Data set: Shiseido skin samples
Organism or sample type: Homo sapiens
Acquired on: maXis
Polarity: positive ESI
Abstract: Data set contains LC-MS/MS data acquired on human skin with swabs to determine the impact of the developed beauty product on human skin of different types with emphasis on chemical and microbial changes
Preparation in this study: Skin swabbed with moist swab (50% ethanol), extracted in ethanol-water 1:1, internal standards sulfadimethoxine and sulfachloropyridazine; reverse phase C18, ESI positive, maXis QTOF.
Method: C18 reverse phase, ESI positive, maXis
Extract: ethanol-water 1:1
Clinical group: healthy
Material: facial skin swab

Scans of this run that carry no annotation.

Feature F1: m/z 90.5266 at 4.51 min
[[88.0242, 999] [88.5263, 207]]

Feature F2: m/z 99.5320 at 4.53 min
[[78.9965, 140] [79.0194, 305] [88.0235, 992] [90.9477, 125] [91.0306, 207] [97.0306, 999]]

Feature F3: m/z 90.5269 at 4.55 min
[[74.9748, 447] [79.0203, 999] [88.0232, 637]]

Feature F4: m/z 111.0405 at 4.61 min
[[79.0196, 610] [88.0258, 999] [91.0276, 228] [91.1137, 104] [96.0113, 204] [97.0286, 621] [100.0310, 204] [101.8701, 130] [106.0511, 56] [111.0383, 274]]

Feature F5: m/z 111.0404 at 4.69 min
[[74.9771, 221] [88.0262, 212] [90.5256, 187] [92.9488, 134] [98.5121, 999] [99.5320, 521] [100.5109, 242] [101.5822, 83] [108.5381, 328]]

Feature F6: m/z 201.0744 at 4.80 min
[[177.9832, 50] [187.0472, 9] [201.0739, 999]]

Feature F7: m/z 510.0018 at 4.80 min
[[167.0728, 127] [175.9963, 126] [374.2262, 115] [456.8077, 112] [491.7307, 117] [498.4891, 619] [506.8018, 668] [507.3042, 355] [507.5033, 999] [508.4977, 136]]

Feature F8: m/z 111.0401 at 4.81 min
[[74.9878, 396] [79.0194, 502] [87.0042, 653] [88.0250, 999] [91.0279, 447] [92.9395, 491] [97.0280, 357]]

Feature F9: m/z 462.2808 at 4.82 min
[[89.0598, 53] [103.0760, 129] [147.1026, 35] [356.8264, 37] [446.8659, 37] [459.2771, 48] [459.7708, 52] [460.2951, 66] [460.3327, 32] [462.2804, 999]]

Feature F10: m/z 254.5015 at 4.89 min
[[184.1700, 559] [190.9699, 186] [230.9363, 220] [232.9367, 153] [234.9485, 987] [236.9515, 246] [239.1226, 222] [240.2327, 999] [248.1290, 244] [252.9645, 783]]

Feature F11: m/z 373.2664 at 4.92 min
[[160.0706, 416] [177.1074, 462] [184.1748, 655] [223.0442, 487] [240.2343, 982] [278.1329, 395] [317.1353, 407] [336.8977, 382] [342.3662, 580] [373.2701, 999]]

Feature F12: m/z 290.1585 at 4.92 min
[[107.0734, 223] [203.9210, 175] [235.9095, 179] [239.9286, 270] [256.0231, 203] [262.9256, 230] [269.9176, 183] [278.9217, 246] [282.1729, 199] [288.2911, 999]]

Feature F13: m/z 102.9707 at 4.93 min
[[79.0217, 72] [84.9613, 999] [88.0257, 449] [97.0314, 354] [102.9680, 172]]

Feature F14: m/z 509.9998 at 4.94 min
[[159.0638, 97] [324.8246, 102] [435.4733, 97] [451.8303, 127] [483.3321, 108] [489.9519, 165] [498.4952, 223] [507.4984, 999] [507.8221, 101] [507.9841, 182]]

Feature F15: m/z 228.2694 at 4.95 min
[[228.2688, 999]]

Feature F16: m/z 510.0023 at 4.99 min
[[89.0611, 141] [147.1000, 218] [177.1130, 191] [271.8275, 172] [335.3559, 136] [442.4843, 322] [483.8924, 129] [498.4940, 265] [498.9836, 317] [507.5017, 999]]

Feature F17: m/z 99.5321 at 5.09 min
[[79.0193, 601] [79.0397, 164] [88.0241, 999] [88.1220, 34] [97.0288, 222]]

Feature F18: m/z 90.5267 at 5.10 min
[[79.0206, 489] [88.0229, 999]]

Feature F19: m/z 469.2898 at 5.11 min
[[114.0546, 30] [117.0923, 62] [177.1090, 34] [263.1912, 32] [388.8878, 39] [466.2888, 44] [466.7800, 48] [466.8040, 48] [467.2790, 80] [469.2879, 999]]

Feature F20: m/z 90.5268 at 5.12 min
[[79.0189, 999] [88.0240, 569] [88.2367, 72] [88.5047, 41] [89.0040, 26]]

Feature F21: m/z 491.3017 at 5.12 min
[[101.0674, 39] [102.0613, 40] [129.0898, 54] [202.1193, 52] [329.2009, 62] [475.2924, 48] [488.2929, 137] [488.7949, 93] [489.3141, 117] [491.3023, 999]]

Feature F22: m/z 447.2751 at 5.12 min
[[135.1030, 81] [147.1035, 71] [161.1163, 87] [224.1395, 50] [226.8958, 49] [262.9168, 84] [280.9393, 54] [413.2950, 51] [444.7643, 100] [447.2733, 999]]

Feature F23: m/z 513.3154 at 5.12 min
[[133.0835, 62] [175.0930, 61] [177.1101, 72] [191.1259, 57] [326.1967, 60] [507.4911, 200] [510.3001, 67] [510.8146, 106] [511.3033, 172] [513.3140, 999]]

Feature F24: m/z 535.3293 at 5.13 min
[[117.0895, 66] [131.1085, 55] [212.1338, 59] [227.0688, 83] [272.9235, 79] [345.8300, 91] [456.9008, 54] [505.2933, 54] [532.8557, 60] [535.3268, 999]]

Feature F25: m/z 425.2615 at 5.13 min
[[89.0587, 110] [165.1063, 129] [222.1159, 126] [314.8470, 130] [334.0013, 115] [357.8619, 118] [400.1742, 142] [422.7603, 312] [423.6733, 122] [425.2622, 999]]

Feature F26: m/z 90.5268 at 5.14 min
[[79.0186, 999] [88.0227, 539] [90.5263, 218]]

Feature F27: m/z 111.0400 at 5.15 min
[[82.0226, 606] [88.0250, 999] [99.9978, 439]]

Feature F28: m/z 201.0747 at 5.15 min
[[97.9977, 76] [111.1171, 93] [130.0275, 108] [144.0004, 88] [171.9247, 93] [173.9280, 100] [187.1153, 77] [191.9464, 84] [197.1388, 44] [201.0751, 999]]

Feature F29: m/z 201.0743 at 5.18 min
[[81.0733, 123] [152.9853, 132] [170.9666, 98] [176.0276, 108] [188.1242, 139] [193.9439, 83] [194.9881, 95] [201.0724, 999]]

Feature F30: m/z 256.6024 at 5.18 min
[[107.0856, 296] [125.9967, 224] [178.0528, 436] [236.0873, 386] [236.9480, 278] [239.1510, 343] [245.0918, 999] [254.1037, 503] [254.1221, 341] [255.0249, 231]]

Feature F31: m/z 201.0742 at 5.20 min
[[95.0863, 142] [121.9953, 165] [140.0029, 151] [168.9647, 214] [170.9442, 207] [178.9749, 160] [182.9892, 113] [194.9939, 165] [201.0723, 999]]

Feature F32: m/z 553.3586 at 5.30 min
[[87.0403, 187] [103.0763, 999] [117.0906, 901] [131.1070, 378] [133.0862, 500] [147.1019, 383] [161.1182, 427] [191.1315, 276] [551.3073, 735] [551.7990, 410]]

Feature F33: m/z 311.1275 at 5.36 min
[[123.1207, 36] [142.9354, 44] [232.8551, 31] [240.1295, 29] [268.2639, 426] [268.3139, 33] [282.8851, 55] [294.9203, 32] [309.1337, 38] [311.1275, 999]]

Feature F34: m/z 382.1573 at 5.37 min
[[172.9435, 313] [190.9539, 551] [323.1208, 489] [341.1328, 999] [359.1422, 856] [360.1451, 333] [363.1346, 269] [364.1532, 230] [377.1559, 632] [382.1575, 678]]

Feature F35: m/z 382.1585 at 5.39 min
[[131.9736, 176] [154.9290, 240] [190.9537, 586] [341.1328, 999] [342.1347, 172] [344.8772, 177] [359.1389, 589] [362.1403, 146] [364.1524, 186] [377.1519, 481]]

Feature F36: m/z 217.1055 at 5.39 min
[[105.0339, 374] [106.0363, 107] [188.9894, 59] [195.0466, 97] [195.9377, 74] [197.0148, 148] [204.0526, 143] [205.9406, 76] [215.0216, 327] [217.1055, 999]]

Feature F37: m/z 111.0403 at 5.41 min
[[79.0213, 866] [88.0244, 999] [91.0315, 286] [97.0268, 215] [109.0336, 341]]

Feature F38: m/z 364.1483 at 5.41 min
[[136.9232, 304] [178.9643, 222] [190.9578, 358] [199.1715, 216] [208.9646, 197] [326.8663, 254] [341.1268, 602] [343.1316, 206] [345.1361, 193] [359.1431, 999]]

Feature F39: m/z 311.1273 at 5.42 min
[[142.9388, 154] [254.9261, 104] [256.8854, 103] [260.9290, 147] [267.1518, 105] [268.2644, 253] [284.8960, 145] [294.9282, 132] [304.1756, 233] [311.1238, 999]]

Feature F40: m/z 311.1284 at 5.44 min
[[125.9339, 143] [177.0451, 132] [189.0984, 117] [232.9332, 130] [240.8766, 107] [268.2598, 145] [268.9012, 100] [302.9008, 109] [309.1614, 112] [311.1245, 999]]

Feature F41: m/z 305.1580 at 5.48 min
[[157.0166, 109] [175.0763, 70] [195.0560, 50] [230.0748, 53] [251.0801, 57] [262.8858, 70] [269.8573, 62] [276.1505, 59] [303.1407, 87] [305.1576, 999]]

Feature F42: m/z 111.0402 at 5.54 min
[[74.9763, 71] [87.0047, 109] [88.0244, 999] [89.0253, 112] [91.0288, 173] [97.0294, 246] [97.9830, 75] [99.0159, 96] [99.8534, 88] [109.0393, 114]]

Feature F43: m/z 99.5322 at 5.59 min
[[79.0193, 836] [79.0783, 159] [88.0228, 999] [97.0275, 743]]

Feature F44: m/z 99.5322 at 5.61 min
[[74.9115, 104] [79.0180, 610] [80.9920, 376] [88.0240, 942] [88.0579, 55] [91.0286, 214] [91.8889, 41] [97.0280, 999] [97.0472, 246]]

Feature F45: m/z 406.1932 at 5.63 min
[[232.0001, 159] [253.1848, 132] [302.8759, 138] [347.8487, 131] [370.8909, 130] [388.1799, 266] [388.8918, 320] [389.1829, 281] [389.9127, 145] [406.1920, 999]]

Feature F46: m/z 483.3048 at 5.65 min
[[79.0871, 124] [226.8950, 116] [240.2298, 139] [255.1584, 150] [360.7889, 122] [404.8014, 122] [425.3335, 145] [435.8470, 159] [480.2931, 234] [483.3014, 999]]

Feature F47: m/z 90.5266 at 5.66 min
[[79.0172, 999] [79.1673, 73] [88.0247, 719] [89.0137, 349]]

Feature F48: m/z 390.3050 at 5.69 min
[[102.0892, 125] [212.1987, 86] [240.2316, 999] [241.2393, 238] [256.8828, 81] [301.1520, 137] [334.8618, 83] [352.8735, 77] [371.8841, 106] [388.3774, 81]]

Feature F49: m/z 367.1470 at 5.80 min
[[243.1692, 175] [269.1783, 179] [277.0056, 141] [287.1885, 726] [305.1991, 562] [314.0260, 212] [321.1220, 255] [326.1797, 145] [349.1400, 350] [367.1482, 999]]

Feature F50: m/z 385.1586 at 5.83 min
[[241.1450, 123] [261.1747, 91] [269.1836, 173] [287.1863, 337] [305.1964, 125] [323.2060, 100] [349.1419, 153] [367.1441, 619] [368.8676, 105] [385.1564, 999]]

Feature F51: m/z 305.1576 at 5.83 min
[[195.1676, 48] [203.9138, 54] [212.2351, 54] [249.9032, 62] [260.9291, 40] [280.9340, 55] [286.1742, 28] [286.9374, 65] [303.1467, 97] [305.1567, 999]]

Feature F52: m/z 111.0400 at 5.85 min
[[88.0239, 999] [99.0110, 422] [100.0327, 231] [101.9283, 580] [109.0401, 393]]

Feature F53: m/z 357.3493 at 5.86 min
[[167.0641, 110] [240.2370, 88] [251.9089, 90] [262.9195, 143] [264.8891, 86] [280.9275, 112] [296.2949, 999] [297.2961, 92] [298.2967, 128] [340.8584, 99]]

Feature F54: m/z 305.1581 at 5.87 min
[[83.0820, 43] [186.8959, 42] [212.2651, 41] [259.8781, 48] [276.9172, 27] [279.0727, 37] [297.8952, 40] [303.1520, 44] [303.1966, 45] [305.1589, 999]]

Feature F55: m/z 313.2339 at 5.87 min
[[154.9879, 121] [155.1091, 53] [258.9018, 114] [262.8866, 64] [269.2722, 53] [276.8979, 56] [278.9077, 53] [302.9058, 83] [311.2272, 66] [313.2331, 999]]

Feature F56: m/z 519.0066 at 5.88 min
[[233.0689, 214] [267.1852, 187] [376.9688, 199] [477.4919, 223] [498.9951, 379] [507.4980, 999] [508.0037, 317] [517.2611, 187] [517.3309, 306] [517.3921, 204]]

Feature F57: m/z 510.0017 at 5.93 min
[[233.0666, 304] [333.3294, 257] [395.4761, 317] [446.8147, 250] [485.8039, 261] [490.8542, 227] [498.4867, 496] [507.3578, 259] [507.4993, 999] [508.0500, 261]]

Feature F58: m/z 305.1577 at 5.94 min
[[91.0533, 22] [205.1353, 46] [212.2324, 45] [245.2572, 42] [251.0771, 38] [302.1037, 44] [305.1582, 999]]

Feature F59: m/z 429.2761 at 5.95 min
[[342.8423, 204] [370.8801, 327] [393.1576, 212] [395.9019, 195] [398.8487, 162] [411.1662, 455] [411.2701, 190] [414.9672, 146] [421.9276, 183] [429.2739, 999]]

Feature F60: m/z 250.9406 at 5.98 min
[[83.0851, 409] [155.0261, 326] [175.0094, 203] [180.9358, 153] [186.9209, 323] [231.0853, 209] [232.9340, 176] [234.9456, 999] [249.1836, 150]]
